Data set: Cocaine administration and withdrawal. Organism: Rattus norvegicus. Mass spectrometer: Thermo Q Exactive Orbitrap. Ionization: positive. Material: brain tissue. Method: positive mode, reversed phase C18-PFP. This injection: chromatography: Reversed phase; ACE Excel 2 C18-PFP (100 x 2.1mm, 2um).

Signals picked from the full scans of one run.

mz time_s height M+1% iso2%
192.1 196 3.2e5 19 28
564.3 197 3.2e5 28 7
741.1 197 3.8e5 29 -
798.1 198 3.5e5 - -
639.0 198 2.3e5 - -
798.6 199 2.0e5 - -
638.6 199 1.8e5 - -
151.2 199 1.4e6 17 -
635.9 200 2.3e5 18 -
795.3 200 1.9e5 16 -
794.5 201 2.2e5 - -
608.4 202 2.6e5 23 9
313.2 202 1.6e5 - -
760.1 204 2.9e5 27 -
817.3 204 3.5e5 - -
204.1 204 3.1e5 - -
470.0 205 6.0e5 18 -
453.4 205 4.5e5 31 7
475.4 206 1.6e5 33 -
697.3 206 4.6e5 - -
871.0 207 4.5e5 - -
335.4 207 3.2e5 - -
732.7 207 1.9e5 20 10
199.0 208 3.5e6 16 -
182.2 208 2.6e6 15 -
360.7 208 5.6e5 - -
382.9 208 3.1e5 38 13
596.0 208 2.4e5 58 -
378.7 208 2.3e5 20 -
204.2 208 2.3e5 - -
361.8 208 2.3e5 - -
597.0 208 1.7e5 - -
198.0 209 1.3e7 - -
181.2 209 8.9e6 - -
180.3 209 1.8e6 - -
203.1 209 7.6e5 - -
377.4 209 5.3e5 - -
135.2 209 4.7e5 - -
151.2 209 3.1e5 - -
167.2 209 2.5e5 - -
595.0 209 2.1e5 - -
270.0 209 1.9e5 31 -
448.8 209 1.8e5 - -
593.9 209 1.6e5 - -
767.3 209 1.6e5 - -
377.7 209 2.4e5 - -
708.5 209 2.7e5 28 11
850.0 210 4.9e5 13 4
588.6 210 1.9e5 21 -
357.2 212 3.1e5 32 -
764.6 214 1.9e5 25 -
379.3 216 3.9e5 10 -
853.2 217 1.7e5 - -
920.7 217 2.6e5 - -
401.3 219 4.7e5 9 7
280.3 221 1.9e5 25 -
901.6 222 2.8e5 34 -
151.2 222 1.5e6 12 -
167.0 222 5.0e5 - -
902.0 222 3.8e5 12 -
300.0 222 3.1e5 29 6
150.2 223 6.5e6 - -
298.9 223 7.3e5 - -
149.2 223 4.7e5 - -
182.0 223 3.9e5 - -
172.2 223 1.6e5 - -
423.4 223 2.9e5 9 -
180.1 224 6.5e5 - -
163.1 224 2.1e5 - -
378.0 224 1.7e5 - -
916.4 225 3.3e5 89 14
445.4 226 5.0e5 7 6
848.7 228 7.4e5 79 9
171.2 228 2.0e6 10 -
243.1 228 4.9e5 21 5
883.6 228 1.8e5 - -
341.0 228 1.6e5 25 -
467.4 229 4.0e5 12 -
320.0 232 3.4e5 36 9
319.0 232 6.6e5 - -
603.0 232 5.5e5 - -
301.2 232 5.5e5 - -
604.0 232 4.9e5 45 -
302.2 232 3.4e5 - -
489.4 232 2.7e5 - -
300.4 232 2.0e5 - -
318.2 232 2.0e5 - -
196.0 233 2.6e5 - -
511.3 234 2.1e5 - -
306.2 235 1.6e5 23 13
533.4 237 2.3e5 49 -
220.0 237 2.0e5 - -
555.5 239 3.1e5 - -
366.3 241 1.4e6 25 5
577.5 241 2.7e5 - -
768.4 242 1.6e5 27 -
957.3 243 1.9e5 40 23
599.5 244 1.7e5 - -
139.2 246 2.0e6 9 -
212.0 246 5.7e5 - -
213.0 246 1.8e5 20 -
195.2 246 2.7e5 - -
211.3 246 1.7e5 - -
846.5 247 5.0e5 21 -
840.9 247 4.3e5 - -
435.1 247 1.8e5 - -
908.4 248 6.9e5 52 13
846.1 248 3.0e5 35 -
847.0 248 1.8e5 - -
913.8 248 1.8e5 - -
927.3 248 1.6e5 40 -
975.4 248 1.6e5 81 -
981.4 249 2.2e5 - -
116.2 249 1.9e5 - -
989.1 249 1.7e5 54 -
449.8 249 1.6e5 - -
464.4 251 2.4e5 12 13
96.8 251 9.4e5 4 -
806.3 252 2.1e5 - -
942.6 252 2.1e5 - -
811.2 252 2.8e5 - -
864.6 252 1.9e5 - -
811.9 252 1.7e5 - -
479.2 252 1.6e5 - -
870.5 253 3.2e5 - -
869.9 253 2.1e5 - -
932.9 254 1.3e6 - -
493.9 254 2.5e5 - -
865.3 254 2.2e5 36 -
938.1 254 1.7e5 74 -
508.5 255 3.4e5 - -
932.3 255 1.9e5 - -
977.8 257 8.8e5 - -
966.3 257 2.9e5 - -
917.0 257 2.4e5 - -
979.3 257 2.3e5 - -
161.1 257 1.6e5 - -
537.8 258 2.7e5 - -
552.6 259 2.8e5 - -
567.2 260 1.7e5 - -
865.5 261 2.0e5 28 -
582.0 261 3.3e5 - -
865.9 261 1.9e5 29 -
596.6 263 2.8e5 9 -
976.9 263 1.6e5 - -
95.9 263 1.6e5 - -
920.5 264 4.6e5 - -
909.0 264 1.9e5 41 -
914.6 264 2.3e5 - -
611.3 264 1.8e5 - -
474.0 265 1.7e5 36 -
485.0 266 2.0e5 46 16
982.4 267 1.8e5 49 28
496.1 267 1.6e5 31 -
507.1 268 1.8e5 34 28
517.9 268 1.7e5 26 -
242.0 269 2.2e6 14 6
225.2 269 1.1e6 - -
256.8 269 2.9e5 - -
255.6 269 2.1e5 - -
798.1 269 2.0e5 19 7
865.8 269 1.9e5 11 -
809.2 269 1.7e5 33 -
256.2 269 4.1e5 - -
226.1 270 1.5e6 - -
227.1 270 5.1e5 16 -
209.2 270 4.1e5 - -
199.2 270 3.6e5 - -
540.2 270 2.3e5 26 23
551.1 271 2.2e5 39 -
562.1 272 1.9e5 38 -
584.1 273 2.4e5 20 26
595.3 274 2.1e5 31 -
223.1 277 2.5e5 19 -
96.1 277 2.6e5 - -
550.1 279 1.9e5 45 -
559.1 279 2.1e5 - -
567.9 279 2.8e5 42 15
576.7 280 2.3e5 35 -
585.5 281 3.0e5 - -
594.3 281 2.3e5 41 -
603.0 282 2.2e5 - -
256.0 282 9.2e5 16 6
239.2 282 3.0e5 - -
611.8 282 2.6e5 42 25
620.5 283 1.9e5 60 -
629.5 283 2.0e5 59 -
527.7 283 1.6e5 35 -
158.2 283 9.6e5 10 -
638.3 283 1.9e5 48 -
542.3 284 1.6e5 - -
549.8 284 1.7e5 - -
655.8 284 1.6e5 47 -
396.0 285 3.4e5 21 5
279.2 286 3.2e5 21 -
102.2 287 3.4e5 - -
225.3 291 7.2e5 15 -
186.2 293 2.0e5 - -
209.2 297 6.1e5 18 -
179.2 298 9.7e5 - -
